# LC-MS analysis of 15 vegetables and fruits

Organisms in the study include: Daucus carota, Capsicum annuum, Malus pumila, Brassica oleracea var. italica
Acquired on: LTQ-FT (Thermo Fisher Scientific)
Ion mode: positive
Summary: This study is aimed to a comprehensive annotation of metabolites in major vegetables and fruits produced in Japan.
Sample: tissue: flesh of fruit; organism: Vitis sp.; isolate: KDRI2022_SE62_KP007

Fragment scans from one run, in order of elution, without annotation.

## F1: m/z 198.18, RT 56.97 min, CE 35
96.92 (100%) 82.92 (83%) 106.93 (56%) 121.08 (54%) 68.89 (53%) 94.95 (52%) 80.94 (49%) 114.00 (47%) 92.95 (36%) 180.04 (33%)

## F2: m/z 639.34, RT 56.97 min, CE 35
621.46 (100%) 585.36 (79%) 603.34 (71%) 477.17 (53%) 620.63 (38%) 393.28 (29%) 459.28 (29%) 285.10 (28%) 495.36 (28%) 581.31 (26%)

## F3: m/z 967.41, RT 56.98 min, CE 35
967.05 (100%) 830.79 (81%) 803.21 (67%) 944.18 (41%) 837.64 (31%) 787.38 (14%) 725.15 (9%) 625.24 (9%)

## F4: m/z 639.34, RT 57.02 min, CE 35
621.33 (100%) 603.45 (71%) 585.36 (47%) 495.35 (26%) 459.38 (22%) 477.26 (22%) 273.39 (12%) 205.47 (11%) 411.31 (10%) 211.14 (9%)

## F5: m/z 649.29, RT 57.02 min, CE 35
617.30 (100%) 631.23 (55%) 526.27 (34%) 496.35 (13%) 514.19 (7%) 599.15 (6%) 313.02 (6%) 345.07 (6%) 510.27 (4%) 494.14 (4%)

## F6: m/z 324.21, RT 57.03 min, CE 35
268.15 (100%) 212.08 (4%)

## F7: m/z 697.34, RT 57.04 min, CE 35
469.28 (100%) 470.35 (8%) 679.32 (2%)

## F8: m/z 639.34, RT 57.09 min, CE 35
621.25 (100%) 603.47 (73%) 585.50 (36%) 459.37 (35%) 477.35 (20%) 495.37 (15%) 285.10 (15%) 211.15 (15%) 267.03 (13%) 567.35 (13%)

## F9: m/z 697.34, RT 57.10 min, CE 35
469.32 (100%) 470.39 (6%)

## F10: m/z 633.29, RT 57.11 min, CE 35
601.25 (100%) 460.34 (3%) 510.08 (2%)

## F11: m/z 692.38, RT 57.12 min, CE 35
459.32 (100%) 477.51 (77%) 639.21 (63%) 614.82 (42%) 673.69 (39%) 495.38 (36%) 637.65 (33%) 573.41 (31%) 636.51 (30%) 660.64 (24%)

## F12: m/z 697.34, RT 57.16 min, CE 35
469.29 (100%) 470.29 (5%)

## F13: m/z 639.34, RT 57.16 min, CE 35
622.29 (100%) 586.40 (57%) 502.76 (28%) 616.13 (22%) 410.93 (22%) 604.31 (22%) 569.22 (21%) 211.23 (18%) 543.37 (16%) 406.57 (13%)

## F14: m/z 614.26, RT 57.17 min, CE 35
587.01 (100%) 596.93 (84%) 452.94 (71%) 567.37 (52%) 589.21 (43%) 462.66 (43%) 584.15 (42%) 554.05 (34%) 540.74 (33%) 352.50 (28%)

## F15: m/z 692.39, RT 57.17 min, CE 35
459.41 (100%) 639.38 (78%) 477.01 (54%) 531.32 (52%) 692.72 (30%) 595.93 (20%) 675.41 (16%) 414.34 (15%) 501.27 (14%) 621.43 (14%)

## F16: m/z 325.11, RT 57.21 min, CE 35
268.13 (100%) 269.14 (20%) 212.01 (3%) 289.02 (3%) 307.18 (2%)

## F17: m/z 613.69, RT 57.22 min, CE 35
601.49 (100%) 525.70 (100%) 569.17 (84%) 556.57 (80%) 577.05 (57%) 461.42 (56%) 594.21 (55%) 593.29 (55%) 605.08 (53%) 539.44 (53%)

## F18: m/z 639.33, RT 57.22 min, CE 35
622.36 (100%) 578.15 (56%) 474.37 (39%) 574.10 (29%) 598.31 (28%) 624.44 (28%) 495.43 (25%) 531.45 (23%) 586.51 (22%) 478.47 (20%)

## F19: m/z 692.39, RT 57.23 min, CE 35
673.08 (100%) 660.33 (92%) 477.49 (91%) 639.18 (74%) 682.23 (73%) 601.89 (68%) 591.48 (65%) 654.38 (64%) 674.56 (56%) 431.99 (41%)

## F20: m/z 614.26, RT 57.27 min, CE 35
596.04 (100%) 480.13 (61%) 568.21 (54%) 586.34 (35%) 479.25 (31%) 487.00 (31%) 435.60 (31%) 578.34 (31%) 605.28 (30%) 307.32 (26%)

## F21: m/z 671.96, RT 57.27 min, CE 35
642.52 (100%) 640.29 (89%) 455.47 (66%) 654.57 (65%) 567.32 (56%) 570.08 (55%) 653.60 (48%) 613.44 (46%) 539.22 (45%) 389.42 (44%)

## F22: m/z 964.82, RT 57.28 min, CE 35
948.07 (100%) 947.32 (37%) 903.23 (27%) 880.56 (23%)

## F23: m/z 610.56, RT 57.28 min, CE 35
592.00 (100%) 564.52 (58%) 301.13 (56%) 592.67 (45%) 470.47 (40%) 543.80 (35%) 553.26 (28%) 594.52 (27%) 439.41 (23%) 444.75 (21%)

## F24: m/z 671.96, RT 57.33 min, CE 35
628.36 (100%) 601.21 (63%) 653.29 (62%) 539.65 (49%) 608.78 (42%) 548.15 (38%) 649.93 (38%) 605.69 (37%) 623.47 (36%) 567.01 (34%)

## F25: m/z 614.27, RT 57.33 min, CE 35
596.05 (100%) 577.41 (99%) 524.23 (87%) 597.62 (72%) 457.16 (61%) 555.22 (57%) 596.65 (57%) 441.51 (49%) 382.35 (48%) 399.21 (48%)

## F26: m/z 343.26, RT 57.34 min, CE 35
325.21 (100%) 255.12 (3%) 307.29 (3%) 297.20 (2%) 301.68 (2%)

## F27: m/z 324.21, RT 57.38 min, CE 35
268.13 (100%) 212.08 (3%)

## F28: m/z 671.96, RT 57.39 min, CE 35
653.42 (100%) 636.26 (93%) 541.48 (86%) 639.33 (72%) 672.09 (60%) 648.73 (48%) 471.82 (46%) 393.17 (45%) 397.26 (43%) 420.16 (41%)

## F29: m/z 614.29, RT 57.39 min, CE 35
595.79 (100%) 471.05 (57%) 568.14 (46%) 604.10 (44%) 307.49 (37%) 597.29 (31%) 313.19 (27%) 596.56 (25%) 341.26 (22%) 582.08 (21%)

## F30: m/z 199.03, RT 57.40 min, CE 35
82.99 (100%) 96.89 (92%) 157.91 (80%) 68.87 (74%) 80.91 (66%) 110.88 (62%) 106.91 (60%) 120.96 (49%) 94.92 (47%) 92.92 (42%)

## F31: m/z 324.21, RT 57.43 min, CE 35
268.14 (100%) 212.03 (3%)

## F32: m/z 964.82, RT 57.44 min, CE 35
740.18 (100%) 690.34 (98%) 935.08 (85%) 802.42 (58%)

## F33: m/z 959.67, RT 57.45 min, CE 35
932.23 (100%) 940.87 (72%) 779.16 (66%) 797.50 (64%) 853.82 (46%) 665.68 (26%) 941.88 (11%) 313.14 (11%)

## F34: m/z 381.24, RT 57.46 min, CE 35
363.20 (100%) 323.23 (11%) 293.30 (9%) 209.09 (9%) 321.10 (7%) 336.91 (7%) 307.20 (6%) 290.84 (5%) 223.07 (5%) 251.18 (5%)

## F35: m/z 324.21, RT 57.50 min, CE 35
268.15 (100%) 212.00 (3%)

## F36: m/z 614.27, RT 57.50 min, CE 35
596.05 (100%) 419.26 (50%) 357.66 (37%) 597.42 (29%) 239.06 (22%) 282.15 (21%) 388.51 (19%) 399.20 (18%) 496.57 (18%) 423.59 (18%)

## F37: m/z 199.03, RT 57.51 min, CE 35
82.96 (100%) 96.97 (80%) 157.90 (58%) 94.86 (49%) 80.84 (45%) 106.96 (42%) 121.08 (41%) 92.91 (35%) 68.85 (34%) 99.91 (33%)

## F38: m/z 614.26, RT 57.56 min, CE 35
596.46 (100%) 595.55 (77%) 473.46 (59%) 579.26 (54%) 368.82 (51%) 573.38 (47%) 489.53 (47%) 454.99 (45%) 539.55 (43%) 543.43 (37%)

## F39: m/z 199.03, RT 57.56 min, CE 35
82.91 (100%) 96.90 (99%) 157.84 (94%) 80.87 (58%) 106.95 (54%) 94.88 (46%) 92.97 (42%) 181.11 (39%) 68.88 (38%) 100.00 (36%)

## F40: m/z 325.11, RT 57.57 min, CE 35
268.12 (100%) 269.21 (19%) 288.91 (4%) 307.13 (4%) 212.07 (3%)

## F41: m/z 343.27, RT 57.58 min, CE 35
325.22 (100%) 307.28 (6%) 255.18 (3%)

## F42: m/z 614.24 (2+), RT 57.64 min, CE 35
595.92 (100%) 605.18 (83%) 439.49 (46%) 597.31 (38%) 454.52 (37%) 323.16 (36%) 570.13 (33%) 582.89 (30%) 555.37 (27%) 524.30 (25%)

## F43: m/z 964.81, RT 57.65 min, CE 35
953.44 (100%) 865.68 (72%) 740.56 (30%) 928.01 (18%)

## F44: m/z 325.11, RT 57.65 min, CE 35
268.15 (100%) 269.15 (22%) 288.97 (4%) 212.05 (3%) 307.16 (3%)

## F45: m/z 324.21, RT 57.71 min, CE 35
268.18 (100%) 269.20 (86%) 288.93 (22%) 307.16 (20%) 267.11 (5%) 212.16 (4%) 162.91 (3%) 279.30 (3%) 209.03 (3%) 265.05 (2%)

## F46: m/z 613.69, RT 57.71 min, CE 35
595.21 (100%) 567.24 (31%) 556.63 (30%) 307.55 (24%) 596.32 (22%) 539.42 (21%) 590.58 (21%) 472.83 (21%) 369.83 (20%) 604.39 (19%)

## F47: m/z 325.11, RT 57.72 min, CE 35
268.16 (100%) 269.17 (18%) 307.21 (3%) 288.84 (3%) 212.03 (3%)

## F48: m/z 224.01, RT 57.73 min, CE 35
182.84 (100%) 178.01 (19%) 207.08 (14%) 206.09 (9%) 207.94 (6%) 200.77 (6%) 196.02 (5%) 164.93 (5%)

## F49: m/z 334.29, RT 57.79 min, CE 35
316.25 (100%) 298.29 (17%) 280.27 (4%) 239.16 (3%)

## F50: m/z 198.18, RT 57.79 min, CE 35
82.83 (100%) 96.97 (71%) 106.97 (58%) 92.95 (45%) 94.85 (44%) 68.93 (39%) 110.95 (32%) 80.91 (32%) 121.05 (31%) 180.06 (29%)

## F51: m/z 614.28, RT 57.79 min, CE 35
596.19 (100%) 597.38 (100%) 556.87 (91%) 513.98 (90%) 560.47 (52%) 573.17 (47%) 490.99 (47%) 412.31 (46%) 307.40 (46%) 568.10 (33%)

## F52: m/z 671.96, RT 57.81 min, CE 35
653.16 (100%) 598.23 (87%) 389.44 (83%) 453.35 (74%) 541.44 (68%) 653.94 (66%) 617.92 (61%) 672.22 (60%) 634.90 (53%) 635.91 (52%)

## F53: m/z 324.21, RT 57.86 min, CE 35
268.15 (100%) 212.12 (3%)

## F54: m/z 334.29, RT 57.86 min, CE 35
316.23 (100%) 298.31 (16%) 280.25 (4%) 239.30 (2%) 317.01 (2%)

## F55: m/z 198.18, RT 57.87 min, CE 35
96.95 (100%) 82.96 (92%) 68.88 (55%) 107.00 (54%) 121.02 (47%) 94.91 (44%) 92.90 (42%) 99.90 (36%) 111.00 (35%) 128.04 (35%)

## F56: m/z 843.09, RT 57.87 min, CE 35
689.85 (100%) 825.38 (89%) 674.30 (69%) 604.61 (55%) 799.31 (44%) 824.15 (40%) 631.51 (35%) 662.58 (27%) 610.67 (23%) 361.25 (19%)

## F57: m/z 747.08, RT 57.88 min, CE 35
728.03 (100%) 656.45 (100%) 701.45 (61%) 728.85 (45%) 693.02 (43%) 285.15 (34%) 747.22 (32%) 713.52 (30%) 710.78 (29%) 679.06 (28%)

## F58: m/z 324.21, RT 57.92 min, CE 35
268.16 (100%) 212.08 (4%)

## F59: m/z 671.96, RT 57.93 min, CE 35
564.10 (100%) 653.69 (80%) 661.56 (58%) 611.37 (55%) 581.34 (46%) 597.69 (41%) 641.45 (24%) 600.35 (23%) 283.37 (23%) 523.26 (20%)

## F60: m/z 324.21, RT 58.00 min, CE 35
268.15 (100%) 212.05 (3%)

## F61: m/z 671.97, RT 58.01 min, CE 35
653.65 (100%) 666.25 (63%) 611.92 (57%) 591.84 (53%) 554.42 (46%) 625.24 (44%) 604.62 (41%) 617.59 (40%) 612.67 (36%) 651.17 (34%)

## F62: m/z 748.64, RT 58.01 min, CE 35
748.34 (100%) 654.56 (99%) 730.85 (97%) 729.91 (86%) 682.04 (75%) 642.71 (56%) 630.93 (37%) 710.30 (33%) 238.24 (32%) 442.33 (25%)

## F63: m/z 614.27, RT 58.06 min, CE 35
569.88 (100%) 597.54 (85%) 523.49 (69%) 578.08 (58%) 404.35 (55%) 593.35 (54%) 595.76 (32%) 568.22 (32%) 573.11 (28%) 294.43 (25%)

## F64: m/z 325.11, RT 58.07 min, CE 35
268.12 (100%) 269.16 (21%) 307.19 (4%) 212.00 (3%) 288.88 (3%)

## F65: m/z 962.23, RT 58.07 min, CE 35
933.23 (100%) 877.83 (79%) 817.68 (60%) 903.33 (52%) 908.51 (31%) 926.05 (17%)

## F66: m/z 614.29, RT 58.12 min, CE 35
596.23 (100%) 603.13 (42%) 493.58 (29%) 540.82 (29%) 578.56 (27%) 460.25 (25%) 592.71 (18%) 567.49 (17%) 459.27 (15%) 336.43 (13%)

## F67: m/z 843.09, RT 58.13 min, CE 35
809.83 (100%) 791.96 (94%) 458.16 (91%) 681.38 (75%) 818.41 (67%) 824.37 (63%) 831.17 (62%) 777.53 (58%) 519.30 (42%) 449.23 (41%)

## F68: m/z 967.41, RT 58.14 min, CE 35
907.72 (100%) 882.78 (97%) 967.31 (52%) 950.75 (45%) 899.71 (25%) 367.10 (20%) 309.00 (20%) 666.35 (17%)

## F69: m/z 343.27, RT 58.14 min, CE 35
325.29 (100%) 334.06 (5%) 307.40 (3%) 255.08 (3%)

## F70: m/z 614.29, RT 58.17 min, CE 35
596.08 (100%) 415.34 (15%) 452.04 (13%) 573.13 (13%) 596.83 (13%) 570.17 (13%) 506.18 (12%) 512.56 (11%) 395.27 (11%) 454.74 (10%)

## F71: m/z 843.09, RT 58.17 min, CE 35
621.16 (100%) 820.76 (62%) 742.82 (50%) 657.32 (46%) 780.90 (42%) 615.24 (39%) 272.11 (35%) 807.03 (35%) 646.27 (27%) 744.73 (26%)

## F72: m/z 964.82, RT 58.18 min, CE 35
545.46 (100%) 919.01 (93%) 946.65 (67%) 779.01 (54%) 762.30 (48%) 938.17 (47%) 897.13 (42%) 956.47 (27%)

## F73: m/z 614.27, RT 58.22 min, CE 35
596.29 (100%) 595.56 (55%) 597.21 (40%) 549.97 (31%) 565.17 (27%) 335.13 (22%) 583.97 (19%) 342.53 (19%) 452.13 (19%) 411.33 (18%)

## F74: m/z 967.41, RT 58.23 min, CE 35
940.47 (100%) 805.24 (90%) 948.30 (61%) 952.50 (34%) 921.17 (20%)

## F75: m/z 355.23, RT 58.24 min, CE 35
337.31 (100%) 313.81 (39%) 319.19 (5%) 261.18 (4%) 331.31 (4%) 297.18 (3%) 332.00 (3%) 144.97 (3%) 309.10 (2%) 327.37 (2%)

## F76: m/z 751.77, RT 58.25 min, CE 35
705.62 (100%) 660.57 (46%) 715.56 (43%) 712.94 (32%) 415.74 (32%) 589.16 (29%) 698.14 (24%) 663.30 (23%) 339.51 (23%) 704.16 (20%)

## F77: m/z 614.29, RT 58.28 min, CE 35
596.20 (100%) 526.42 (75%) 309.47 (73%) 516.12 (52%) 604.74 (45%) 587.81 (38%) 305.53 (35%) 556.10 (27%) 479.17 (27%) 515.13 (24%)

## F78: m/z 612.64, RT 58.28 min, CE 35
478.76 (100%) 531.02 (87%) 565.55 (84%) 594.40 (83%) 283.09 (73%) 527.79 (72%) 363.17 (67%) 603.76 (65%) 313.93 (58%) 548.72 (57%)

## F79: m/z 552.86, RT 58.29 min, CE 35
535.24 (100%) 534.16 (92%) 498.19 (52%) 425.17 (37%) 478.54 (29%) 520.51 (26%) 395.02 (23%) 313.38 (22%) 452.27 (21%) 359.34 (17%)

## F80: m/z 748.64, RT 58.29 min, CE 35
736.28 (100%) 720.99 (78%) 567.97 (53%) 681.81 (47%) 576.04 (41%) 693.28 (33%) 730.23 (30%) 734.43 (28%) 701.72 (27%) 706.84 (25%)

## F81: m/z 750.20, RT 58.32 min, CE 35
620.93 (100%) 710.81 (88%) 732.00 (66%) 623.78 (63%) 750.11 (59%) 691.61 (53%) 385.24 (50%) 633.45 (50%) 738.43 (49%) 655.55 (37%)

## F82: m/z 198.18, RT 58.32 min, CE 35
96.95 (100%) 82.98 (76%) 121.00 (52%) 80.90 (39%) 114.05 (39%) 92.88 (35%) 78.93 (34%) 68.89 (34%) 94.96 (32%) 100.02 (31%)

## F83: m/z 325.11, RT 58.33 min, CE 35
268.14 (100%) 269.15 (21%) 212.11 (4%) 307.25 (4%) 288.84 (3%)

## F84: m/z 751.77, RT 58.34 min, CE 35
737.37 (100%) 715.21 (93%) 733.55 (60%) 732.90 (38%) 662.09 (31%) 742.10 (31%) 693.13 (26%) 653.82 (22%) 734.55 (22%) 679.20 (20%)

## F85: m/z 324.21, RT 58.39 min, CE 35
268.14 (100%) 212.00 (3%)

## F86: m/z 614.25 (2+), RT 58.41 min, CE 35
596.37 (100%) 597.05 (84%) 595.67 (71%) 473.00 (60%) 595.01 (56%) 554.41 (55%) 598.85 (52%) 592.47 (48%) 338.05 (46%) 578.43 (44%)

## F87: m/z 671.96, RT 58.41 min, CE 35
627.40 (100%) 653.26 (81%) 453.34 (70%) 648.69 (68%) 497.23 (59%) 483.17 (52%) 586.78 (51%) 541.24 (49%) 654.03 (48%) 311.05 (48%)

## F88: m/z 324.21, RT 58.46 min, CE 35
268.13 (100%) 212.09 (3%)

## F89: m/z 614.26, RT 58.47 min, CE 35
596.17 (100%) 602.32 (87%) 371.33 (60%) 550.10 (59%) 512.35 (46%) 488.26 (45%) 302.07 (43%) 599.21 (40%) 539.43 (36%) 530.70 (35%)

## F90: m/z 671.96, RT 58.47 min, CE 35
583.16 (100%) 659.04 (99%) 663.55 (64%) 430.93 (62%) 624.38 (55%) 626.95 (54%) 509.22 (52%) 653.18 (50%) 511.49 (48%) 450.03 (47%)

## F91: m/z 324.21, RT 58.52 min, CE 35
268.14 (100%) 212.03 (4%)

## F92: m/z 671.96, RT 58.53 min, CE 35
653.26 (100%) 663.54 (60%) 654.32 (54%) 543.11 (53%) 660.06 (46%) 573.96 (38%) 423.90 (36%) 341.60 (35%) 486.66 (34%) 635.96 (32%)

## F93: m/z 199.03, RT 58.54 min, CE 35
96.96 (100%) 82.90 (93%) 68.88 (58%) 157.96 (54%) 80.94 (51%) 121.00 (49%) 181.08 (48%) 106.99 (48%) 94.87 (48%) 92.86 (46%)

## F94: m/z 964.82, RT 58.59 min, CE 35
706.15 (100%) 802.37 (91%) 503.28 (34%) 947.29 (30%) 964.46 (18%) 946.65 (14%) 544.57 (9%)

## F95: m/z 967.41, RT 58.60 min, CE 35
967.78 (100%) 872.71 (63%) 921.44 (60%) 903.04 (47%) 726.78 (43%) 716.79 (41%) 435.25 (21%) 913.55 (19%)

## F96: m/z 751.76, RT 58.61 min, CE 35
585.95 (100%) 733.68 (99%) 681.98 (94%) 725.90 (79%) 255.26 (49%) 722.16 (47%) 376.36 (43%) 605.36 (34%) 547.29 (31%) 517.22 (28%)

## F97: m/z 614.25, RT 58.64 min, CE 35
595.74 (100%) 487.65 (43%) 526.51 (35%) 569.57 (31%) 552.83 (30%) 578.47 (25%) 477.22 (21%) 519.31 (21%) 533.17 (20%) 365.50 (19%)

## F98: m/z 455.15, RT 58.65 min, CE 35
361.17 (100%) 349.12 (84%) 255.09 (49%) 437.28 (48%) 345.10 (19%) 215.05 (17%) 199.10 (8%) 395.21 (6%) 409.23 (6%) 343.29 (5%)

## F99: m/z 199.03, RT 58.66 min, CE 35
96.97 (100%) 82.92 (79%) 157.92 (66%) 121.01 (58%) 110.80 (52%) 106.88 (49%) 68.87 (44%) 80.91 (43%) 94.96 (39%) 92.85 (37%)

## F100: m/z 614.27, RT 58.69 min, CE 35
578.48 (100%) 582.37 (52%) 306.92 (51%) 323.60 (49%) 526.65 (35%) 596.27 (35%) 538.31 (33%) 506.21 (29%) 559.59 (25%) 434.72 (22%)

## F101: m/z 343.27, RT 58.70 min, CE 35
325.25 (100%) 307.26 (5%) 333.67 (4%) 255.20 (3%) 269.20 (3%)

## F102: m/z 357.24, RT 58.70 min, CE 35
339.27 (100%) 321.15 (9%) 209.10 (7%) 263.23 (4%) 315.84 (4%) 282.97 (4%) 225.08 (3%) 299.24 (3%) 297.21 (3%) 311.23 (3%)

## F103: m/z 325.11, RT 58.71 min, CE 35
268.15 (100%) 269.15 (21%) 307.07 (5%) 288.84 (4%) 212.08 (4%) 290.29 (3%)

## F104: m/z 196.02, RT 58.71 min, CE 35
154.85 (100%) 138.97 (55%) 177.98 (45%) 138.17 (29%) 168.05 (14%) 175.32 (13%) 165.95 (12%) 149.91 (10%) 184.27 (9%) 134.09 (8%)

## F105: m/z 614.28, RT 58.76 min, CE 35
596.03 (100%) 488.16 (42%) 577.84 (36%) 597.12 (28%) 314.95 (26%) 555.57 (25%) 307.46 (20%) 473.16 (20%) 523.49 (17%) 614.59 (16%)

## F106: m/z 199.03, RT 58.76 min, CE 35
96.96 (100%) 82.84 (91%) 157.97 (65%) 106.97 (64%) 80.84 (55%) 120.92 (54%) 92.94 (44%) 68.83 (43%) 94.94 (42%) 181.19 (38%)

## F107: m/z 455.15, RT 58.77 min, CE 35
349.04 (100%) 361.10 (96%) 255.10 (59%) 437.25 (31%) 214.98 (20%) 199.06 (9%) 345.07 (8%) 343.17 (8%) 395.31 (8%) 229.23 (6%)

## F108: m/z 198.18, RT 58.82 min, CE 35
82.88 (100%) 96.97 (91%) 106.87 (62%) 80.85 (51%) 120.97 (51%) 68.92 (46%) 94.90 (45%) 99.90 (38%) 110.88 (37%) 180.08 (31%)

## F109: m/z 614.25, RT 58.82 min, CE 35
595.94 (100%) 605.12 (67%) 599.27 (57%) 307.36 (56%) 596.65 (44%) 365.20 (37%) 412.43 (29%) 377.21 (23%) 547.83 (21%) 545.07 (19%)

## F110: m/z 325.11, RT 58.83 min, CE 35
268.15 (100%) 269.27 (21%) 290.22 (16%) 307.12 (7%) 272.10 (6%) 308.14 (6%) 288.87 (3%) 273.24 (3%) 212.03 (3%) 255.27 (2%)

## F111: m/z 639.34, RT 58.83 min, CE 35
548.85 (100%) 621.44 (98%) 603.09 (56%) 589.82 (38%) 585.20 (24%) 495.08 (21%) 354.96 (20%) 515.05 (20%) 371.39 (19%) 609.98 (19%)

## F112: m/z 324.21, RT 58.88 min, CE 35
268.18 (100%) 212.14 (3%)

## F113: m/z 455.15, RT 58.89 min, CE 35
349.16 (100%) 361.20 (90%) 255.11 (64%) 437.23 (26%) 215.10 (17%) 345.14 (7%) 199.04 (5%) 347.20 (4%) 229.18 (4%) 436.16 (4%)

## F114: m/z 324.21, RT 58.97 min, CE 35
268.13 (100%) 212.02 (3%)

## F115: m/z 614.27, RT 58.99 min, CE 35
595.83 (100%) 591.70 (67%) 577.33 (64%) 394.37 (61%) 477.39 (58%) 597.25 (53%) 523.91 (50%) 414.43 (50%) 482.96 (46%) 554.47 (45%)

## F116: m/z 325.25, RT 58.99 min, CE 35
269.14 (100%) 290.21 (80%) 268.18 (39%) 307.14 (38%) 308.18 (29%) 273.24 (24%) 288.86 (23%) 272.19 (23%) 255.26 (9%) 267.32 (6%)

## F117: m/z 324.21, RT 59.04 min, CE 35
268.12 (100%) 212.12 (4%)

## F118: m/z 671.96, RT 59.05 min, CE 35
500.54 (100%) 653.47 (96%) 654.69 (90%) 531.16 (76%) 627.52 (75%) 613.21 (56%) 537.48 (55%) 583.56 (55%) 419.51 (54%) 626.18 (53%)
